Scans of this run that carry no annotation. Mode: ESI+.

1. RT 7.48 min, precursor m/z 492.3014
133.081 : 69; 139.074 : 49; 151.110 : 63; 189.045 : 27; 218.096 : 100; 231.079 : 33; 251.043 : 37; 280.923 : 60; 281.148 : 81; 289.064 : 50; 307.098 : 57; 309.283 : 91; 311.288 : 49; 387.206 : 27; 389.974 : 52; 400.843 : 30; 400.874 : 66; 429.830 : 33; 446.847 : 27; 449.922 : 23; 463.747 : 22; 473.767 : 24; 474.916 : 50; 475.301 : 39; 487.748 : 22; 489.296 : 63; 489.576 : 34; 490.296 : 47

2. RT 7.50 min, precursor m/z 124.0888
123.051 : 23; 123.090 : 21; 124.088 : 100; 124.112 : 20

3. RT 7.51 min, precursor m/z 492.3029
177.118 : 62; 212.918 : 71; 241.950 : 53; 243.148 : 57; 251.078 : 58; 290.703 : 58; 312.840 : 45; 317.096 : 36; 319.181 : 48; 328.165 : 51; 354.767 : 100; 355.792 : 41; 356.878 : 52; 357.347 : 23; 360.862 : 51; 369.193 : 45; 373.885 : 55; 399.837 : 50; 446.813 : 53; 475.793 : 36; 479.234 : 58; 489.216 : 57; 489.277 : 62; 489.321 : 51; 489.399 : 28; 490.391 : 41; 492.300 : 71

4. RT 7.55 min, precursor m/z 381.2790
154.105 : 1; 242.009 : 8; 296.868 : 7; 322.968 : 1; 345.275 : 10; 353.296 : 2; 361.368 : 7; 365.335 : 7; 369.245 : 8; 377.354 : 3; 379.322 : 6; 381.277 : 100

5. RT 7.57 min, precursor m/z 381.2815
100.074 : 1; 127.119 : 8; 135.117 : 5; 185.188 : 7; 187.110 : 5; 240.059 : 3; 241.193 : 3; 250.938 : 5; 281.224 : 5; 300.919 : 5; 362.860 : 4; 365.280 : 4; 370.880 : 3; 381.276 : 100

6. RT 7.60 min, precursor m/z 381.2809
163.150 : 4; 240.774 : 2; 254.033 : 6; 269.922 : 6; 311.280 : 5; 320.285 : 6; 335.180 : 3; 361.309 : 6; 379.243 : 4; 381.278 : 100

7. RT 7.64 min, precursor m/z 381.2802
212.235 : 2; 214.254 : 19; 251.081 : 3; 272.908 : 4; 281.157 : 5; 322.102 : 2; 323.150 : 4; 328.865 : 2; 332.219 : 3; 337.022 : 2; 352.873 : 3; 358.853 : 5; 360.728 : 6; 361.005 : 2; 363.215 : 3; 364.301 : 1; 381.280 : 100

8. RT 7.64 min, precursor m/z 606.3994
85.102 : 3; 117.089 : 3; 133.089 : 2; 207.054 : 3; 243.126 : 2; 262.234 : 2; 269.276 : 2; 298.169 : 3; 358.174 : 2; 369.871 : 2; 419.232 : 3; 421.236 : 3; 423.338 : 2; 431.849 : 2; 441.945 : 3; 457.288 : 2; 465.341 : 2; 496.846 : 2; 523.271 : 2; 551.306 : 3; 577.786 : 2; 591.453 : 3; 595.411 : 3; 602.802 : 2; 603.426 : 2; 603.924 : 3; 604.881 : 3; 606.398 : 100

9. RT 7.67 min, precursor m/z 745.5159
177.115 : 100; 325.161 : 73; 361.237 : 66; 415.716 : 88; 454.924 : 25; 469.219 : 67; 570.345 : 71; 577.381 : 59; 600.396 : 58; 602.741 : 53; 603.677 : 50; 609.388 : 57; 630.582 : 35; 631.191 : 47; 727.964 : 74; 735.047 : 51; 741.480 : 27; 743.483 : 27; 743.544 : 53

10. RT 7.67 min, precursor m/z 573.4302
97.105 : 19; 99.120 : 19; 102.060 : 24; 133.088 : 21; 212.918 : 21; 251.087 : 18; 284.182 : 15; 310.161 : 21; 310.903 : 15; 315.259 : 19; 348.236 : 17; 364.881 : 23; 413.414 : 16; 423.211 : 18; 425.306 : 13; 439.332 : 32; 499.374 : 36; 503.281 : 16; 525.279 : 19; 526.781 : 18; 536.994 : 18; 538.929 : 17; 548.352 : 17; 548.841 : 13; 570.398 : 29; 571.424 : 13; 571.862 : 19; 573.433 : 100

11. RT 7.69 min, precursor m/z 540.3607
89.060 : 6; 89.091 : 4; 133.084 : 4; 141.163 : 5; 177.108 : 3; 239.132 : 3; 283.182 : 3; 313.313 : 4; 327.232 : 3; 365.009 : 3; 369.311 : 4; 372.133 : 3; 420.265 : 4; 476.794 : 3; 482.770 : 4; 485.367 : 3; 498.495 : 4; 503.382 : 3; 507.494 : 3; 513.829 : 3; 520.895 : 4; 522.773 : 3; 526.283 : 4; 532.301 : 3; 537.339 : 6; 537.853 : 4; 538.255 : 3; 540.359 : 100

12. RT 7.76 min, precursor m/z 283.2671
115.075 : 36; 139.113 : 81; 167.146 : 98; 181.155 : 60; 196.173 : 67; 200.175 : 61; 240.233 : 77; 243.051 : 17; 247.243 : 100; 263.234 : 46; 265.261 : 64; 266.255 : 50; 267.218 : 73

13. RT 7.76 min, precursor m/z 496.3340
232.931 : 6; 313.281 : 11; 315.228 : 11; 321.204 : 10; 339.214 : 4; 340.883 : 10; 343.183 : 9; 343.847 : 10; 362.230 : 11; 366.841 : 8; 369.311 : 8; 377.211 : 13; 397.851 : 14; 401.866 : 7; 404.839 : 7; 424.340 : 14; 450.363 : 7; 460.785 : 9; 464.374 : 8; 471.983 : 11; 475.354 : 7; 476.813 : 9; 481.267 : 11; 486.343 : 16; 493.080 : 7; 496.337 : 100

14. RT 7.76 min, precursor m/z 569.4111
177.115 : 63; 215.027 : 15; 243.938 : 71; 261.102 : 62; 273.214 : 54; 301.039 : 26; 311.288 : 100; 322.879 : 39; 337.031 : 50; 362.873 : 51; 366.259 : 50; 370.969 : 56; 385.295 : 56; 393.222 : 53; 413.288 : 49; 434.470 : 24; 449.772 : 38; 476.774 : 62; 488.799 : 46; 497.458 : 34; 514.768 : 77; 531.289 : 61; 540.016 : 44; 550.792 : 77; 551.471 : 79; 551.607 : 18; 567.378 : 77; 567.417 : 53

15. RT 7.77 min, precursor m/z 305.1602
162.908 : 6; 200.149 : 8; 268.883 : 8; 277.037 : 2; 303.144 : 7; 303.191 : 14; 305.158 : 100

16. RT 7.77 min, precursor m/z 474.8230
99.050 : 37; 121.099 : 34; 171.066 : 19; 172.014 : 24; 195.058 : 38; 206.112 : 45; 254.144 : 26; 285.214 : 17; 311.294 : 31; 327.225 : 14; 341.381 : 11; 352.864 : 19; 379.857 : 30; 395.339 : 24; 397.300 : 17; 402.828 : 12; 411.132 : 27; 413.113 : 18; 413.369 : 28; 430.657 : 8; 430.835 : 18; 431.777 : 23; 433.357 : 39; 433.939 : 9; 448.860 : 13; 459.949 : 39; 471.799 : 24; 474.821 : 100

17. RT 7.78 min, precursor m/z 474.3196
90.056 : 37; 107.079 : 43; 172.159 : 4; 207.052 : 18; 288.194 : 27; 293.176 : 24; 301.953 : 18; 312.106 : 21; 313.268 : 22; 313.349 : 26; 337.090 : 7; 351.193 : 30; 354.865 : 4; 410.252 : 27; 455.355 : 24; 456.368 : 25; 457.435 : 10; 458.805 : 21; 472.381 : 12; 474.322 : 100

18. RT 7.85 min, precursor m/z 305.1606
90.975 : 6; 245.064 : 5; 303.163 : 3; 305.158 : 100

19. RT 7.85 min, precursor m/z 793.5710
89.061 : 100; 141.122 : 71; 412.808 : 54; 434.210 : 59; 479.348 : 27; 481.248 : 40; 509.315 : 49; 523.230 : 50; 587.464 : 34; 600.750 : 35; 603.418 : 78; 618.734 : 45; 625.028 : 49; 627.680 : 72; 632.420 : 29; 645.675 : 52; 675.381 : 32; 708.662 : 15; 726.701 : 57; 728.614 : 38; 758.490 : 51; 776.412 : 60; 781.983 : 63; 790.414 : 71; 790.611 : 74

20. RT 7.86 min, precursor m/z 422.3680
218.944 : 53; 292.139 : 65; 307.195 : 45; 322.861 : 31; 330.885 : 39; 342.836 : 31; 394.879 : 12; 402.844 : 41; 403.158 : 35; 405.263 : 53; 407.369 : 41; 420.215 : 100; 420.360 : 45

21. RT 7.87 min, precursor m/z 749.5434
99.087 : 7; 144.078 : 13; 195.001 : 5; 283.157 : 4; 347.165 : 8; 351.205 : 5; 371.234 : 4; 379.163 : 6; 380.058 : 9; 407.294 : 5; 461.502 : 2; 540.836 : 8; 545.388 : 5; 548.334 : 2; 601.742 : 5; 619.353 : 4; 622.008 : 2; 630.352 : 6; 680.703 : 3; 693.452 : 5; 703.663 : 5; 718.445 : 4; 735.156 : 5; 737.740 : 6; 745.577 : 4; 745.751 : 4; 747.544 : 6; 749.536 : 100

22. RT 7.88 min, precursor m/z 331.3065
96.133 : 11; 131.086 : 13; 283.270 : 100; 308.895 : 39; 313.294 : 22; 329.158 : 69

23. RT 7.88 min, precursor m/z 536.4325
81.030 : 7; 103.076 : 7; 149.057 : 2; 197.037 : 6; 199.135 : 6; 262.915 : 9; 281.286 : 7; 284.283 : 10; 312.293 : 9; 313.275 : 5; 324.885 : 5; 336.219 : 3; 340.210 : 6; 366.729 : 2; 471.311 : 10; 489.297 : 7; 498.764 : 4; 518.855 : 5; 534.371 : 7; 536.428 : 100

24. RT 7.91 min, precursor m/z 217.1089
217.106 : 100; 217.408 : 8

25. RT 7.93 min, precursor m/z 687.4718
233.173 : 13; 255.089 : 10; 305.216 : 13; 345.208 : 17; 354.293 : 33; 363.301 : 10; 389.240 : 12; 394.845 : 14; 422.876 : 14; 433.329 : 17; 445.255 : 13; 457.350 : 11; 463.171 : 13; 519.388 : 16; 547.359 : 19; 562.368 : 14; 591.652 : 12; 602.678 : 12; 618.369 : 24; 627.047 : 16; 637.763 : 12; 641.748 : 22; 652.710 : 14; 671.308 : 16; 684.435 : 17; 684.661 : 14; 685.509 : 22; 687.467 : 100

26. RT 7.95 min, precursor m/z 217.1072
95.088 : 11; 174.964 : 10; 194.975 : 9; 198.858 : 2; 199.947 : 9; 217.104 : 100

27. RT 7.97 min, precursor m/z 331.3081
111.115 : 71; 131.087 : 71; 149.097 : 54; 153.104 : 100; 233.904 : 29; 262.929 : 60; 275.848 : 71; 278.890 : 72; 284.792 : 62; 293.838 : 82; 307.884 : 45; 313.769 : 13; 329.314 : 63

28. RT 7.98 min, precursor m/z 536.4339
75.044 : 100; 216.081 : 67; 289.200 : 69; 293.200 : 24; 311.188 : 97; 313.175 : 58; 367.232 : 71; 381.085 : 97; 402.816 : 54; 404.275 : 30; 488.768 : 40; 493.393 : 54; 511.937 : 53; 516.758 : 56; 530.502 : 37; 533.331 : 12; 534.337 : 69

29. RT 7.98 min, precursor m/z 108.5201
90.526 : 100

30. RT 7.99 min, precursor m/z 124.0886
123.092 : 30; 124.088 : 100

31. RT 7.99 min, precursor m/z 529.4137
131.067 : 55; 253.254 : 40; 317.128 : 40; 333.137 : 38; 347.174 : 6; 355.294 : 37; 457.361 : 100; 462.820 : 49; 469.797 : 61; 485.953 : 29; 486.786 : 52; 490.797 : 55; 495.462 : 48; 500.360 : 61; 502.819 : 42; 527.408 : 95

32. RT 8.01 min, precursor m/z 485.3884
123.083 : 61; 173.023 : 59; 189.013 : 33; 223.022 : 13; 312.294 : 23; 408.990 : 42; 420.822 : 34; 438.829 : 100; 445.162 : 13; 447.293 : 10; 448.944 : 12; 449.318 : 8; 469.296 : 46; 482.425 : 51; 483.298 : 45; 483.357 : 59

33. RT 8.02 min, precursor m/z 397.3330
190.116 : 1; 191.117 : 6; 240.101 : 8; 293.137 : 4; 334.863 : 5; 344.863 : 5; 377.866 : 4; 378.230 : 6; 380.827 : 4; 394.680 : 4; 397.327 : 100

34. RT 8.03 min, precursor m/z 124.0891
90.020 : 8; 107.060 : 4; 124.087 : 100

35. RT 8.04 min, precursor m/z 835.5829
189.092 : 4; 244.127 : 3; 254.133 : 5; 314.029 : 5; 379.148 : 4; 389.026 : 3; 389.175 : 4; 534.301 : 3; 538.672 : 3; 555.403 : 3; 563.368 : 3; 656.950 : 3; 693.475 : 5; 695.488 : 2; 734.152 : 5; 735.489 : 18; 736.496 : 3; 737.491 : 5; 743.648 : 2; 803.551 : 7; 816.187 : 5; 819.542 : 3; 831.571 : 8; 831.620 : 4; 832.597 : 7; 833.451 : 4; 833.601 : 4; 835.571 : 100

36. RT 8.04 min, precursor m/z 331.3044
93.035 : 53; 119.071 : 59; 131.090 : 68; 149.059 : 48; 170.966 : 40; 201.039 : 46; 231.218 : 31; 265.226 : 51; 268.259 : 23; 292.152 : 40; 308.888 : 46; 310.820 : 42; 313.301 : 100; 320.097 : 68

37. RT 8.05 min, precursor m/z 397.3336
80.947 : 3; 222.140 : 11; 247.018 : 4; 263.045 : 17; 296.306 : 9; 338.284 : 11; 384.145 : 7; 395.236 : 9; 395.300 : 17; 397.328 : 100

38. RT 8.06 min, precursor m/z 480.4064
209.118 : 5; 331.875 : 3; 343.829 : 2; 409.843 : 5; 460.819 : 2; 472.260 : 6; 480.402 : 100

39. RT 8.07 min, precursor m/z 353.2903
185.020 : 30; 199.059 : 29; 257.063 : 36; 310.354 : 31; 311.163 : 32; 317.119 : 24; 331.293 : 27; 332.302 : 21; 335.147 : 22; 349.318 : 44; 351.183 : 30; 351.292 : 100

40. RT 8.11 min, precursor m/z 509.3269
89.059 : 14; 144.078 : 12; 156.194 : 15; 177.114 : 12; 188.107 : 15; 203.186 : 14; 232.125 : 19; 271.154 : 14; 287.143 : 12; 349.183 : 14; 377.195 : 13; 410.938 : 18; 445.238 : 13; 465.268 : 10; 486.346 : 9; 496.330 : 13; 506.351 : 12; 506.432 : 11; 507.030 : 9; 507.403 : 9; 507.451 : 10; 507.652 : 25; 509.321 : 100

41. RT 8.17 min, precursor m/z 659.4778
85.103 : 20; 133.086 : 19; 139.036 : 25; 177.120 : 16; 184.059 : 33; 210.116 : 24; 271.191 : 18; 289.182 : 19; 295.150 : 15; 309.197 : 21; 311.291 : 17; 333.186 : 45; 342.853 : 19; 352.794 : 18; 377.215 : 31; 385.273 : 17; 391.202 : 19; 410.355 : 15; 422.246 : 22; 641.936 : 19; 650.957 : 21; 653.927 : 28; 655.807 : 25; 656.508 : 24; 659.483 : 100

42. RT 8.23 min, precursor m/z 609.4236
89.058 : 57; 99.132 : 48; 111.117 : 45; 133.088 : 82; 177.110 : 47; 210.111 : 66; 232.133 : 47; 255.086 : 43; 297.320 : 53; 333.199 : 59; 374.780 : 71; 377.213 : 54; 394.235 : 54; 419.236 : 72; 466.282 : 49; 477.811 : 52; 484.766 : 47; 485.342 : 46; 542.712 : 53; 569.297 : 58; 576.395 : 100; 576.666 : 52; 576.907 : 92; 577.875 : 67; 588.399 : 44; 606.883 : 68; 607.388 : 98; 607.421 : 75

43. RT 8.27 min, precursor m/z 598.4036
89.061 : 5; 133.084 : 4; 177.121 : 5; 184.893 : 3; 284.186 : 6; 285.237 : 4; 291.110 : 2; 297.316 : 4; 311.049 : 5; 329.187 : 2; 337.271 : 4; 341.338 : 5; 363.295 : 5; 421.206 : 3; 428.298 : 2; 442.782 : 3; 450.003 : 3; 455.340 : 4; 465.270 : 3; 487.317 : 3; 499.351 : 4; 532.854 : 3; 564.284 : 2; 594.336 : 3; 595.004 : 3; 595.913 : 12; 596.441 : 3; 598.404 : 100

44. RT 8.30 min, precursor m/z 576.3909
134.992 : 10; 182.974 : 10; 235.202 : 5; 281.096 : 9; 285.184 : 5; 294.208 : 9; 342.353 : 8; 352.249 : 12; 360.165 : 6; 442.327 : 6; 490.766 : 4; 491.821 : 7; 493.965 : 5; 510.774 : 4; 511.356 : 6; 518.381 : 4; 524.276 : 4; 525.317 : 3; 525.828 : 7; 538.765 : 4; 552.323 : 7; 557.213 : 5; 559.398 : 3; 559.755 : 8; 574.396 : 10; 576.383 : 100

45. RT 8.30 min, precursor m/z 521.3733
89.061 : 85; 111.112 : 18; 111.151 : 17; 133.086 : 100; 134.090 : 32; 161.119 : 27; 166.089 : 80; 177.113 : 62; 188.102 : 70; 210.114 : 20; 254.141 : 15; 261.132 : 15; 331.175 : 21; 341.314 : 16; 342.362 : 15; 354.212 : 16; 356.284 : 15; 371.234 : 18; 377.211 : 23; 380.282 : 18; 384.238 : 16; 385.372 : 24; 395.727 : 24; 421.238 : 20; 460.295 : 15; 507.487 : 19; 517.360 : 16; 521.374 : 26

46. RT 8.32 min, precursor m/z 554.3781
87.041 : 13; 95.087 : 9; 117.964 : 7; 133.085 : 9; 133.974 : 10; 158.123 : 13; 173.154 : 7; 206.996 : 10; 233.178 : 7; 294.936 : 9; 318.906 : 8; 321.128 : 8; 343.868 : 10; 371.228 : 6; 413.267 : 8; 421.246 : 9; 447.295 : 17; 458.847 : 8; 460.827 : 12; 462.780 : 10; 476.697 : 5; 502.186 : 5; 518.329 : 7; 518.759 : 11; 520.720 : 10; 538.761 : 10; 551.625 : 6; 554.378 : 100

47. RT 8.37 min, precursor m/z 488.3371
85.104 : 4; 89.060 : 3; 97.104 : 1; 131.065 : 2; 134.094 : 2; 166.088 : 2; 175.089 : 2; 217.117 : 2; 233.112 : 3; 236.136 : 2; 249.076 : 2; 276.163 : 2; 327.202 : 2; 331.167 : 2; 336.262 : 2; 351.193 : 2; 351.701 : 2; 427.295 : 2; 433.795 : 2; 435.216 : 1; 477.327 : 1; 477.855 : 2; 478.188 : 2; 481.263 : 2; 485.315 : 3; 486.187 : 2; 486.826 : 2; 488.332 : 100

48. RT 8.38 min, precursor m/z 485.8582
206.871 : 61; 296.294 : 61; 315.131 : 90; 341.340 : 62; 359.251 : 53; 391.201 : 57; 424.798 : 95; 462.278 : 100; 462.763 : 66; 467.219 : 41; 483.398 : 73

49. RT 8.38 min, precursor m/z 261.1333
132.120 : 1; 259.132 : 6; 261.133 : 100

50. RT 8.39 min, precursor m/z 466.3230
141.088 : 8; 188.103 : 7; 190.904 : 7; 191.181 : 6; 320.072 : 1; 321.128 : 8; 401.794 : 6; 440.792 : 7; 463.334 : 8; 463.798 : 11; 466.322 : 100

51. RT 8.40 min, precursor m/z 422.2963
98.928 : 3; 222.908 : 4; 240.924 : 11; 259.205 : 4; 288.916 : 4; 300.885 : 5; 308.907 : 4; 313.242 : 4; 313.723 : 1; 318.662 : 1; 330.919 : 4; 338.870 : 5; 360.828 : 5; 378.884 : 5; 419.783 : 6; 420.791 : 5; 422.292 : 100

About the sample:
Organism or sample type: Homo sapiens
Acquired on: maXis
Method: C18 reverse phase, ESI positive, maXis
Material: facial skin swab
Clinical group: healthy
Extract: ethanol-water 1:1
Title: Shiseido skin samples
Accession: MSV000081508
